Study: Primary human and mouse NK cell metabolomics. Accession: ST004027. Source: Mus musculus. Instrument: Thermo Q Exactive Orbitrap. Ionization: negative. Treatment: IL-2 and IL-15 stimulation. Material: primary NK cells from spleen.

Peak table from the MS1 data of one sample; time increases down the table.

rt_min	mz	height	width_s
7.34	181.086	9.9e3	54
7.34	298.914	9.3e3	19
7.38	184.952	1.7e4	26
7.38	329.124	1.6e4	165
7.38	137.027	1.1e4	37
7.38	313.130	9.4e3	27
7.38	188.939	7.5e3	24
7.42	279.109	1.4e4	116
7.42	182.931	1.3e4	22
7.42	317.124	1.2e4	50
7.42	492.871	1.2e4	60
7.42	156.943	1.1e4	22
7.42	166.112	8.7e3	44
7.42	158.053	8.1e3	22
7.46	412.987	3.1e4	190
7.46	162.957	2.9e4	195
7.46	167.020	2.8e4	14
7.46	194.940	2.2e4	109
7.46	145.000	1.2e4	33
7.46	290.133	8.7e3	24
7.46	312.972	8.0e3	12
7.50	166.046	2.4e4	41
7.50	264.117	1.6e4	98
7.50	277.093	1.4e4	88
7.50	169.123	1.2e4	230
7.50	233.924	9.0e3	77
7.54	808.118	1.6e4	19
7.54	271.097	1.1e4	43
7.58	165.011	2.3e4	79
7.58	94.976	2.1e4	22
7.58	644.533	1.9e4	55
7.58	186.077	1.3e4	55
7.58	614.036	9.8e3	24
7.58	125.096	8.2e3	20
7.58	139.937	8.0e3	12
7.62	292.017	3.0e4	15
7.62	157.036	1.4e4	15
7.62	291.109	8.8e3	17
7.66	74.993	1.9e4	67
7.66	138.987	1.0e4	29
7.66	236.105	9.2e3	43
7.66	271.155	8.5e3	36
7.66	167.071	8.3e3	20
7.66	170.101	8.0e3	15
7.66	226.181	7.0e3	31
7.70	543.524	1.4e4	24
7.70	243.160	1.4e4	88
7.70	389.218	1.1e4	24
7.70	250.101	1.0e4	31
7.70	249.150	1.0e4	70
7.74	402.078	2.9e4	14
7.74	242.080	1.7e4	14
7.74	317.112	1.7e4	12
7.74	310.130	9.9e3	55
7.78	218.941	2.1e4	19
7.78	220.179	1.9e4	33
7.78	168.836	1.9e4	16
7.78	450.022	1.8e4	63
7.78	181.027	1.7e4	10
7.78	423.157	1.7e4	16
7.78	152.995	1.7e4	12
7.78	230.020	1.3e4	10
7.78	244.119	1.1e4	59
7.78	340.078	1.1e4	10
7.78	345.155	9.8e3	48
7.78	192.988	9.3e3	14
7.78	233.067	8.8e3	57
7.82	209.934	2.6e4	14
7.82	292.073	2.5e4	12
7.82	220.938	1.7e4	19
7.82	248.054	1.5e4	16
7.82	288.909	1.4e4	16
7.86	134.894	2.9e4	14
7.86	247.082	2.0e4	83
7.86	172.830	1.5e4	16
7.86	214.033	1.1e4	11
7.86	193.071	9.9e3	36
7.90	286.912	3.2e4	19
7.90	94.976	2.0e4	111
7.90	101.056	1.8e4	62
7.94	304.016	2.4e4	16
7.94	137.027	1.1e4	51
7.94	214.189	7.6e3	19
7.97	310.115	2.0e4	14
7.97	153.091	1.1e4	120
7.97	166.957	1.1e4	21
7.97	149.045	9.0e3	14
8.02	99.044	2.5e4	49
8.02	71.013	1.9e4	33
8.02	345.083	1.4e4	26
8.02	288.058	1.3e4	16
8.02	269.140	1.2e4	82
8.02	170.118	1.1e4	14
8.02	406.903	9.9e3	16
8.06	168.043	2.3e4	21
8.06	144.066	2.3e4	57
8.06	163.061	1.8e4	21
8.06	116.034	1.7e4	59
8.06	287.150	1.5e4	26
8.06	123.987	1.4e4	20
8.06	490.874	1.4e4	73
8.06	155.946	1.1e4	10
8.06	357.192	1.1e4	19
8.06	168.066	1.1e4	74
8.06	112.039	9.2e3	31
8.06	94.954	8.8e3	101
8.09	113.023	2.6e4	28
8.09	186.113	1.7e4	21
8.09	183.032	1.7e4	59
8.09	179.071	1.4e4	103
8.09	292.149	1.3e4	47
8.09	156.012	1.3e4	23
8.09	170.045	1.1e4	23
8.09	234.158	8.2e3	16
8.14	229.044	2.1e4	18
8.14	112.960	2.1e4	25
8.14	313.931	1.8e4	16
8.14	101.056	1.8e4	38
8.14	183.017	1.6e4	14
8.14	297.244	1.4e4	55
8.14	172.097	1.4e4	16
8.14	265.093	1.0e4	54
8.14	260.129	8.5e3	14
8.14	363.166	7.4e3	25
8.17	245.968	3.0e4	215
8.17	145.066	2.3e4	14
8.17	93.000	1.5e4	110
8.17	313.113	1.5e4	11
8.17	257.240	1.5e4	83
8.17	313.051	1.2e4	23
8.17	102.019	1.0e4	42
8.17	165.076	9.2e3	85
8.17	74.024	8.7e3	23
8.21	146.058	2.8e4	16
8.21	108.011	2.7e4	18
8.21	182.896	2.0e4	95
8.21	482.092	1.8e4	18
8.21	308.033	1.8e4	11
8.21	227.020	1.5e4	142
8.21	211.097	1.2e4	66
8.21	165.029	1.2e4	18
8.21	289.166	1.1e4	40
8.21	184.097	1.1e4	100
8.21	164.961	1.1e4	54
8.21	257.176	9.4e3	16
8.21	253.145	8.0e3	34
8.21	174.048	7.0e3	34
8.24	286.978	3.5e4	21
8.24	217.071	3.3e4	96
8.24	123.969	2.7e4	16
8.24	374.036	2.7e4	13
8.24	299.969	2.5e4	23
8.24	391.198	1.5e4	67
8.24	158.045	1.4e4	52
8.24	109.040	1.4e4	73
8.24	264.161	1.4e4	25
8.24	163.039	1.2e4	66
8.24	239.093	1.1e4	119
8.24	239.060	1.1e4	59
8.24	153.055	9.7e3	37
8.24	101.088	9.4e3	87
8.28	165.011	3.2e4	37
8.28	124.014	2.5e4	13
8.28	585.124	2.2e4	16
8.28	244.983	2.0e4	60
8.28	273.000	1.9e4	13
8.28	203.056	1.8e4	98
8.28	219.995	1.3e4	16
8.28	91.077	1.2e4	28
8.28	181.997	1.2e4	14
8.28	169.992	1.2e4	11
8.28	136.990	1.1e4	20
8.28	333.192	1.1e4	50
8.28	128.071	1.0e4	16
8.28	317.197	1.0e4	16
8.28	336.327	9.6e3	23
8.32	499.051	3.6e4	13
8.32	124.044	2.9e4	16
8.32	540.054	2.8e4	18
8.32	186.007	2.7e4	23
8.32	460.110	2.2e4	21
8.32	223.964	2.1e4	21
8.32	323.135	2.0e4	170
8.32	256.061	1.8e4	9
8.32	521.033	1.8e4	11
8.32	624.066	1.6e4	9
8.32	418.001	1.5e4	13
8.32	342.134	1.4e4	16
8.32	492.871	8.7e3	41
8.32	249.150	7.3e3	12
8.35	125.003	3.5e4	18
8.35	396.018	3.1e4	16
8.35	466.123	2.4e4	14
8.35	298.972	2.0e4	23
8.35	236.105	9.0e3	21
8.35	418.188	8.6e3	56
8.39	375.950	2.0e4	25
8.39	153.027	1.6e4	19
8.39	242.221	1.2e4	157
8.39	186.077	1.0e4	34
